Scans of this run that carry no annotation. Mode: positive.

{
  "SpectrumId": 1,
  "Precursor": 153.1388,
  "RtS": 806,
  "mzs": [153.138,99.050],
  "intensities": [999,71]
}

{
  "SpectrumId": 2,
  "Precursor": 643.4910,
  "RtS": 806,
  "mzs": [643.490,275.163,247.129,641.536,235.133,345.242,249.144,346.249,640.541,640.493,248.134,347.263,175.106,489.351,363.253,318.216,475.326,207.102,173.136,263.243,275.068,476.337],
  "intensities": [999,837,617,501,498,484,449,307,261,229,209,206,188,188,174,171,139,133,125,122,122,122]
}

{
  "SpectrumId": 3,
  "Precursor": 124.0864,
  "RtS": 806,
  "mzs": [124.086,83.061],
  "intensities": [999,9]
}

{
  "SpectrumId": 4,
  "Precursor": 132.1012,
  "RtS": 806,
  "mzs": [132.101,86.094,87.098,120.024,123.965],
  "intensities": [999,721,93,51,43]
}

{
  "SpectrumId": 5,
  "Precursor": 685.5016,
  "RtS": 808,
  "mzs": [685.503,275.163,291.158,346.249,249.147,345.241,361.237,517.387,277.141,362.243,363.253,276.166,347.256,683.563,223.129,175.111,683.520,292.160,518.393,194.124,364.255,289.175],
  "intensities": [999,900,410,256,225,215,202,140,135,127,118,108,107,70,65,61,55,44,39,39,37,36]
}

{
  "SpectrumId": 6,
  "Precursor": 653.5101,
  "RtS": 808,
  "mzs": [653.509,651.495,344.233,346.250,650.469,619.562,309.272,345.242,651.703,275.157,245.147,275.271,429.356,605.522,337.160,573.525,347.256,469.215,315.194,329.250,313.184,650.565],
  "intensities": [999,772,143,138,121,58,48,44,43,42,40,39,39,37,36,36,35,33,33,33,32,32]
}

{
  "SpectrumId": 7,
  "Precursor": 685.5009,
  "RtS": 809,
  "mzs": [685.501,275.163,291.157,346.249,345.242,517.385,249.146,361.236,363.254,276.165,347.251,277.141,362.241,683.530,223.131,292.164,518.389,236.139,191.105,235.131,303.232,559.398],
  "intensities": [999,743,377,217,199,198,182,172,169,119,106,93,83,58,57,52,47,36,35,35,33,31]
}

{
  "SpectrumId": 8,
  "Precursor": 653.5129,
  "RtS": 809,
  "mzs": [653.511,651.496,344.233,346.245,347.248,345.240,247.166,151.072,650.477,399.365,617.564,633.540,411.181,636.551,245.151,607.135,229.191,635.598,651.410,306.195,387.327,416.351],
  "intensities": [999,789,200,156,82,66,55,49,42,39,39,37,36,36,35,34,33,33,32,31,31,31]
}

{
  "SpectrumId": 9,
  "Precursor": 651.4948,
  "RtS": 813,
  "mzs": [651.496,344.233,346.251,345.232,649.550,649.477,137.058,236.140,648.487,648.459,309.282,573.536,189.128,287.171,449.418,648.538,259.166,307.264,305.246,272.243,630.633,245.149],
  "intensities": [999,177,124,80,59,58,46,44,41,40,33,33,31,31,31,31,30,29,28,27,27,26]
}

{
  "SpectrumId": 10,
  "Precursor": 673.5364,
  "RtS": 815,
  "mzs": [673.535,671.520,670.512,669.500,629.377,630.374,223.132,529.406,635.501,364.267,348.264,365.265,632.460,527.402,318.225,97.101,170.093,119.089,290.142,303.189,194.131,485.409],
  "intensities": [999,346,275,44,34,33,29,25,23,21,20,20,20,19,18,17,17,16,16,16,16,16]
}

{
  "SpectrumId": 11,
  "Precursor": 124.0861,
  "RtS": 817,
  "mzs": [124.087,116.970],
  "intensities": [999,7]
}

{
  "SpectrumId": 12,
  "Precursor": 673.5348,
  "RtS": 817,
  "mzs": [673.540,671.521,670.510,669.518,630.375,670.426,136.083,263.160,333.288,473.987,670.291,85.100,323.286,629.356,389.254,403.316,175.110,279.261,652.638,671.436,244.207,361.230],
  "intensities": [999,653,264,42,35,32,29,27,27,27,27,26,25,24,23,23,21,21,21,21,21,21]
}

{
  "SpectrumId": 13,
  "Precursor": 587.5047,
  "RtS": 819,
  "mzs": [585.484,569.485,352.263,523.450,263.166,307.279,201.103,573.519,117.067,545.539,157.103,151.147,205.194,411.318,281.223,283.239,525.464,299.253,344.205,564.617,305.245,319.264],
  "intensities": [999,311,292,246,240,234,220,214,195,195,188,182,175,175,169,169,169,162,162,162,156,156]
}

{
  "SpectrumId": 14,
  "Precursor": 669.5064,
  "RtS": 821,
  "mzs": [669.506,667.495,275.161,101.070,631.458,665.967,361.230,429.116,666.541,189.090,289.174,240.147,605.511,667.585,123.115,632.457,300.304,343.223,492.112,203.097,346.262,485.362],
  "intensities": [999,299,119,76,74,56,48,47,47,46,44,43,43,43,41,41,40,40,38,37,37,37]
}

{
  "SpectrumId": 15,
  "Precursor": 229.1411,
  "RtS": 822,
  "mzs": [229.143,189.113,201.142,190.098,120.966,121.973,119.975,186.984,161.005,145.958],
  "intensities": [999,108,91,74,71,68,65,54,45,37]
}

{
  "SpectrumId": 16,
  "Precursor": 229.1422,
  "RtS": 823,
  "mzs": [229.143,129.970,212.135,119.959,187.989,157.071,119.978,126.968,149.073,160.071,161.015,147.956,134.981],
  "intensities": [999,82,69,63,63,61,58,55,55,55,47,45,42]
}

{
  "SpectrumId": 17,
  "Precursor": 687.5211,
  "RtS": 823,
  "mzs": [687.515,685.502,101.069,685.541,249.146,275.161,347.254,363.261,685.439,279.157,235.129,291.156,361.232,684.564,223.129,175.105,263.164,683.533,684.507,102.128,684.648,250.153],
  "intensities": [999,375,360,323,300,278,186,170,168,152,144,131,116,114,107,95,94,94,83,82,79,77]
}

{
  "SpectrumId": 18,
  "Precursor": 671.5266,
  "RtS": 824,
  "mzs": [671.527,669.509,668.501,669.656,586.434,668.659,223.131,275.167,283.197,267.144,668.587,194.124,265.274,578.492,632.470,652.617,361.237,669.421,346.261,307.255,668.398,669.319],
  "intensities": [999,938,122,57,53,51,46,44,44,43,43,39,39,38,37,36,35,35,34,33,33,32]
}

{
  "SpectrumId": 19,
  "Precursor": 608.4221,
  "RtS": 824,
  "mzs": [608.422,605.514,589.536,524.455,606.631,303.196,239.939,402.336,283.229,121.104,218.133,588.505,544.517,283.272,253.063,397.270,587.634,201.084,606.579,282.271,605.453,303.230],
  "intensities": [999,42,40,36,35,33,27,25,24,23,22,22,21,20,19,19,19,18,18,17,17,17]
}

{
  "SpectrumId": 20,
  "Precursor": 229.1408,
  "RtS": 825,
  "mzs": [229.142,175.096,142.997,163.955,119.974,144.081,147.950,214.118,141.987,184.114,145.957],
  "intensities": [999,98,95,91,85,82,82,72,69,59,52]
}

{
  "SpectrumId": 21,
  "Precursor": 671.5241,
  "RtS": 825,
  "mzs": [671.524,669.509,668.491,361.237,668.665,669.378,283.289,345.239,275.164,651.640,217.039,631.455,328.118,458.318,633.571,669.810,211.219,635.502,277.182,123.115,83.089,289.182],
  "intensities": [999,606,65,54,41,36,32,32,27,27,25,25,25,24,24,24,23,22,22,21,20,20]
}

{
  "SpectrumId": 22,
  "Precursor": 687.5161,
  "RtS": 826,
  "mzs": [249.147,687.517,101.070,347.253,685.571,291.160,685.530,685.495,684.576,361.234,250.149,277.141,237.151,263.172,346.249,290.141,475.321,586.443,279.156,363.251,289.146,235.132],
  "intensities": [999,842,406,256,223,220,216,213,148,128,123,108,91,91,91,88,87,87,86,86,85,82]
}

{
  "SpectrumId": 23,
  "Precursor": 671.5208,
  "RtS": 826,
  "mzs": [671.521,669.509,668.486,669.415,275.167,668.659,276.173,361.230,223.131,207.178,289.182,303.192,143.091,669.645,603.496,313.296,189.165,249.132,568.411,459.293,667.418,85.074],
  "intensities": [999,723,96,89,69,61,39,37,36,35,35,35,34,34,31,30,29,29,28,27,27,26]
}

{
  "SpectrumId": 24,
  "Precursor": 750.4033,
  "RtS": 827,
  "mzs": [709.382,710.383,711.382,712.389,693.350,695.344,184.070,118.088,694.353,471.155,653.319,746.524,747.494,631.420,747.579,487.176,447.215,101.069,299.028,132.104,165.113,191.145],
  "intensities": [999,585,376,215,178,89,82,72,67,64,56,51,50,45,44,44,34,34,33,31,31,31]
}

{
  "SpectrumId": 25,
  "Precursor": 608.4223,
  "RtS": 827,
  "mzs": [608.422,605.519,606.532,605.419,605.450,606.179,565.278,495.420,303.196,343.176,207.174,588.608,298.280,593.470,121.103,255.176,330.265,587.480,606.619,542.520,589.576,304.200],
  "intensities": [999,65,33,33,32,29,22,21,21,21,20,20,19,18,17,17,16,16,16,15,15,15]
}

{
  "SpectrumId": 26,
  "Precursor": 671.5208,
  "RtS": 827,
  "mzs": [671.523,669.508,632.479,668.659,361.232,586.431,669.447,276.168,264.274,606.562,81.073,249.144,669.333,633.468,315.199,635.495,516.394,572.428,301.290,419.394,668.576,131.085],
  "intensities": [999,621,67,64,45,41,40,39,37,37,36,35,35,32,30,29,28,28,27,27,27,26]
}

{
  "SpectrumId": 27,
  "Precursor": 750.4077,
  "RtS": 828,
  "mzs": [709.382,711.380,710.386,712.385,693.348,695.363,653.318,184.072,694.366,331.147,655.341,747.509,631.428,746.500],
  "intensities": [999,561,430,159,138,54,51,45,45,34,33,33,32,30]
}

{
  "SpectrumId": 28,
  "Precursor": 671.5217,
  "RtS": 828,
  "mzs": [671.520,669.508,275.165,669.650,668.489,668.654,668.562,669.421,271.845,632.490,339.167,343.225,175.112,651.655,635.499,203.103,469.816,631.471,276.165,227.181,293.266,446.407],
  "intensities": [999,615,61,59,54,39,38,31,30,30,29,27,27,27,26,25,23,23,22,20,20,20]
}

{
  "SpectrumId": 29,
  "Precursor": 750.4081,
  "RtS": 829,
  "mzs": [709.381,711.382,710.386,712.383,693.349,694.353,709.301,184.075,747.504,747.607,333.077,695.337],
  "intensities": [999,449,435,137,70,49,47,41,40,33,32,31]
}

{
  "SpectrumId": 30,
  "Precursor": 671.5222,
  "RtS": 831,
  "mzs": [671.519,669.509,668.481,669.659,264.277,159.120,251.158,362.245,347.252,631.485,275.161,246.236,668.646,140.101,363.242,545.460,530.391,149.096,300.286,646.933,668.564,669.399],
  "intensities": [999,907,132,124,96,72,62,62,60,57,56,52,52,51,48,48,46,42,40,39,39,37]
}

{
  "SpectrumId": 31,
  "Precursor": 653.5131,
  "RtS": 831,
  "mzs": [653.513,651.496,346.246,344.235,233.155,247.168,345.242,347.249,259.209,651.694,610.429,275.162,348.262,189.124,609.432,573.525,635.623,650.449,635.576,605.500,488.814,287.163],
  "intensities": [999,125,43,34,20,19,17,17,14,14,12,10,10,9,9,8,8,8,8,7,7,6]
}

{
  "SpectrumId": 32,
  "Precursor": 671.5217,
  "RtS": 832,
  "mzs": [671.520,669.506,668.649,669.447,223.129,251.165,668.501,275.158,300.292,648.448,276.165,118.087,346.245,669.407,187.146,179.103,669.641,668.604,345.242,129.053,330.250,364.244],
  "intensities": [999,674,105,92,81,79,78,66,65,62,57,56,53,53,48,46,44,43,38,35,31,31]
}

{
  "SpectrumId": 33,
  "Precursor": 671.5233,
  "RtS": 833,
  "mzs": [671.521,669.505,275.163,650.641,668.487,361.240,362.240,571.430,307.262,668.651,276.169,223.133,570.425,668.527,194.117,282.318,235.102,324.217,558.420,659.811,119.085,289.139],
  "intensities": [999,819,102,82,66,64,50,50,43,43,42,41,39,36,34,33,33,31,30,29,28,28]
}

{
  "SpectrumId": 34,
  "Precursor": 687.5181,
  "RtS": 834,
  "mzs": [685.438,687.517,249.146,291.159,361.237,347.260,235.131,277.142,685.537,362.241,685.571,363.253,348.258,684.558,236.139,250.149,292.159,275.167,265.143,223.131,346.249,519.362],
  "intensities": [999,808,376,279,222,200,198,173,171,170,142,94,78,74,66,66,61,59,55,54,54,53]
}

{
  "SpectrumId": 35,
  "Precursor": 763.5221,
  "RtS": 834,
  "mzs": [184.074,101.070,760.585,761.584,102.125,763.515,185.073,132.102],
  "intensities": [999,694,272,162,43,39,33,30]
}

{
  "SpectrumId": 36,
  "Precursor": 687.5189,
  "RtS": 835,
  "mzs": [685.438,687.516,249.147,291.158,347.258,235.131,361.236,277.142,685.559,363.250,362.243,250.150,348.258,223.130,292.160,684.562,275.161,191.110,346.249,236.132,305.177,194.124],
  "intensities": [999,637,337,307,252,233,205,140,138,130,104,70,69,60,59,59,58,56,55,48,43,36]
}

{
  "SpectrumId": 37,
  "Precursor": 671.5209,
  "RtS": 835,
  "mzs": [671.522,669.505,668.514,668.659,650.646,300.291,669.663,667.488,363.251,345.230,346.247,205.167,145.102,275.164,175.106,648.121,188.114,331.187,385.394,632.502,668.707,361.394],
  "intensities": [999,620,111,68,57,52,51,47,41,38,35,31,30,30,29,29,27,27,27,26,26,25]
}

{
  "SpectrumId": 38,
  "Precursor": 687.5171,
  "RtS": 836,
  "mzs": [685.438,687.515,249.148,235.132,291.157,347.256,361.235,685.544,277.141,362.244,363.249,236.140,684.561,348.265,685.376,191.106,349.274,278.148,223.131,275.166,263.164,292.153],
  "intensities": [999,553,400,329,323,227,160,125,109,89,89,80,75,63,63,48,44,42,40,37,37,34]
}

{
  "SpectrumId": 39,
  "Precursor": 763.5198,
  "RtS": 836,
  "mzs": [184.073,101.069,760.585,761.603,102.126,125.000,185.075,744.853,763.515],
  "intensities": [999,822,339,161,100,67,65,37,36]
}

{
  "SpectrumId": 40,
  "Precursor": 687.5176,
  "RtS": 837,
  "mzs": [685.437,687.517,249.148,291.158,235.130,361.237,277.141,685.538,347.258,362.242,685.570,363.254,250.151,236.142,684.562,223.135,263.166,348.266,519.365,275.162,305.171,292.164],
  "intensities": [999,703,387,358,349,237,197,194,187,168,158,127,106,82,74,70,67,67,56,53,51,49]
}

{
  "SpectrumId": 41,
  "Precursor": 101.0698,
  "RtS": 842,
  "mzs": [101.071,100.113,100.076],
  "intensities": [999,118,73]
}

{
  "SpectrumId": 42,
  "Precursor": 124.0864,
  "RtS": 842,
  "mzs": [124.086,123.091,124.038,123.052,124.021,123.965,124.153],
  "intensities": [999,115,69,20,18,11,8]
}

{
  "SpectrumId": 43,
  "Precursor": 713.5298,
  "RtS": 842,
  "mzs": [303.199,275.166,277.177,249.154,346.256,711.497,345.239,711.559,278.186,710.530,195.002,361.232,391.282,292.161,389.269,291.163,320.170,374.287,172.972,269.198,711.411,245.231],
  "intensities": [999,781,734,554,500,484,469,461,414,414,351,312,312,297,289,281,281,281,273,265,265,258]
}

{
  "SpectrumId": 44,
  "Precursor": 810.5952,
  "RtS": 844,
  "mzs": [184.073,810.596,807.618,185.071,505.332,751.524,207.997,146.981,363.913,380.765],
  "intensities": [999,539,63,53,39,37,36,33,33,33]
}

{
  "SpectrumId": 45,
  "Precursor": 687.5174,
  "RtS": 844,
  "mzs": [685.436,687.521,685.579,361.238,235.130,684.571,685.539,249.150,291.156,223.128,363.248,362.242,275.166,347.258,277.149,236.139,348.265,545.384,263.162,684.492,292.161,349.275],
  "intensities": [999,532,341,288,277,268,257,256,231,194,170,106,90,90,87,84,79,76,63,49,48,45]
}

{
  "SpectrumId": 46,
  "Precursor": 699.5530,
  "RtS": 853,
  "mzs": [699.554,697.540,347.255,697.482,97.107,184.071,639.542,118.088,311.730,344.907,348.251,80.947,289.189,695.545,696.241,190.164,633.497,160.043,185.073,575.503,209.119,330.284],
  "intensities": [999,404,336,119,61,58,55,53,50,49,46,45,45,41,40,39,39,36,36,35,34,32]
}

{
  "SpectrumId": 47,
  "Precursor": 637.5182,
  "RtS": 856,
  "mzs": [637.516,330.250,635.507,634.480,264.270,330.213,635.634,635.430,101.075,616.633,443.481,263.250,219.147,619.628,95.080,634.390,629.159,117.096,379.912,233.228,273.172,331.267],
  "intensities": [999,298,231,129,120,99,49,47,45,45,44,42,40,40,39,39,38,37,37,34,34,34]
}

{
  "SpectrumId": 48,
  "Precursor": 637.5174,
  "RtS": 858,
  "mzs": [637.516,330.254,635.504,634.536,635.443,264.268,634.490,331.262,419.406,273.184,324.217,618.612,620.636,391.255,634.387,619.560,160.043,310.286,618.654,628.610,157.016,573.549],
  "intensities": [999,98,70,48,45,40,33,29,25,24,23,22,22,19,18,17,16,16,16,16,16,16]
}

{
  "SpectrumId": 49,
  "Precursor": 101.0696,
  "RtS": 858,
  "mzs": [101.070,78.260],
  "intensities": [999,157]
}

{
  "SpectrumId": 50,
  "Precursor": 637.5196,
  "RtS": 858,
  "mzs": [637.515,330.252,634.483,635.492,635.450,266.287,401.103,331.259,421.373,619.623,118.082,330.139,618.617,617.417,336.261,332.266,621.541,268.299,501.470,209.028,620.869,634.623],
  "intensities": [999,123,60,60,42,36,32,32,32,32,30,29,29,28,26,25,25,25,25,24,24,23]
}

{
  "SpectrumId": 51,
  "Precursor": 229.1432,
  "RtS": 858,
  "mzs": [229.142,146.116,148.093,214.129,186.976,163.966,188.908,185.975,118.969,187.984,144.959,162.982,174.100],
  "intensities": [999,106,100,100,90,84,78,68,56,53,50,50,44]
}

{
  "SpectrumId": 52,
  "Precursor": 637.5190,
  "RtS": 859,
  "mzs": [637.517,330.255,634.497,264.268,331.264,634.547,635.499,634.440,203.180,619.613,310.286,421.410,618.625,87.044,229.116,362.239,635.399,618.556,635.554,307.256,160.039,596.998],
  "intensities": [999,120,76,62,53,53,48,43,39,39,35,34,33,29,29,27,27,26,25,24,23,23]
}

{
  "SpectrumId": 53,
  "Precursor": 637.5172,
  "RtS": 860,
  "mzs": [637.518,330.252,635.500,635.471,634.485,264.272,574.495,100.088,618.627,273.187,634.425,570.497,331.403,617.549,634.555,173.136,269.319,620.556,319.268,340.266,217.112,222.211],
  "intensities": [999,101,97,79,75,52,47,40,36,34,34,33,30,29,28,27,27,27,26,26,25,25]
}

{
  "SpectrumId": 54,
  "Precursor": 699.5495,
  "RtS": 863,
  "mzs": [699.556,697.543,347.256,184.078,696.545,697.482,80.948,371.259,637.511,697.442,215.146,409.243,543.378,655.545,87.041,364.268,629.453,656.585,664.554,635.417,695.674,695.973],
  "intensities": [999,241,157,90,81,80,70,58,58,52,51,47,47,47,44,42,42,42,41,39,39,39]
}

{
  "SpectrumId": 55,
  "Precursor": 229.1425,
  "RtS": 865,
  "mzs": [229.141,145.955,186.981,163.097,172.084,119.982,143.998,131.056],
  "intensities": [999,116,89,53,53,48,43,39]
}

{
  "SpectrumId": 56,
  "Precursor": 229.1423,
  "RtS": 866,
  "mzs": [229.141,186.986,189.114,184.888,133.973,162.994,118.936,205.125,163.968],
  "intensities": [999,213,86,69,64,61,58,50,47]
}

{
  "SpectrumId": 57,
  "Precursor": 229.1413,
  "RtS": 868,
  "mzs": [229.141,131.965,145.959,187.123,188.981,191.117,128.962],
  "intensities": [999,72,56,47,45,45,42]
}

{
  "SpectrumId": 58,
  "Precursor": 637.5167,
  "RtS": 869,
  "mzs": [637.512,634.490,635.489,101.071,567.482,330.254,618.623,189.160,264.278,379.190,308.281,327.191,96.084,166.157,252.275,256.267,619.646,241.114,362.265,294.292,515.481,256.169],
  "intensities": [999,328,166,165,140,120,103,71,67,67,58,58,55,53,53,51,51,48,48,46,46,42]
}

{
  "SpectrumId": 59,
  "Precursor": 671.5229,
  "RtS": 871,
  "mzs": [671.523,669.506,275.163,345.239,347.255,346.246,668.452,668.117,517.385,667.788,668.557,633.502,249.140,360.230,472.385,503.368,307.271,203.142,343.227,669.415,669.604,668.664],
  "intensities": [999,744,214,105,104,92,79,67,60,58,54,51,46,46,42,42,41,40,37,37,36,34]
}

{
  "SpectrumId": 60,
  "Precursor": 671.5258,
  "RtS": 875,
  "mzs": [671.525,669.506,345.240,235.136,275.164,346.247,347.249,668.457,668.591,223.132,668.556,669.607,669.419,430.323,517.385,249.145,348.261,471.390,291.195,633.471,175.110,380.218],
  "intensities": [999,399,226,139,137,114,101,89,88,82,74,72,68,64,56,47,46,46,43,42,39,37]
}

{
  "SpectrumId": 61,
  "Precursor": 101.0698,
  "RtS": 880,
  "mzs": [101.069,98.006,89.003,79.993,86.988,88.948,94.939],
  "intensities": [999,305,54,51,39,39,29]
}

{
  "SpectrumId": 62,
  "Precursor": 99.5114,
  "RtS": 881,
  "mzs": [97.009,88.004,98.007,86.998,89.002,89.999],
  "intensities": [999,570,314,151,146,75]
}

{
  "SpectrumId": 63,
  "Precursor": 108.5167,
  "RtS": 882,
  "mzs": [98.012,87.003,96.009,97.009,86.006,106.014,99.945,98.106,105.013,88.003],
  "intensities": [999,669,558,166,122,110,62,54,54,42]
}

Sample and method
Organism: Mus musculus
Mass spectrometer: maXis
Sample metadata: material: feces; method: reverse phase C18, ESI positive, maXis Impact HD; health: obese no IgA; genotype: Iga knockout; time: 11 months; treatment: high-fat diet; strain: C57Bl/6; antibiotics: none; extract: ethanol-water (9:1)
Project: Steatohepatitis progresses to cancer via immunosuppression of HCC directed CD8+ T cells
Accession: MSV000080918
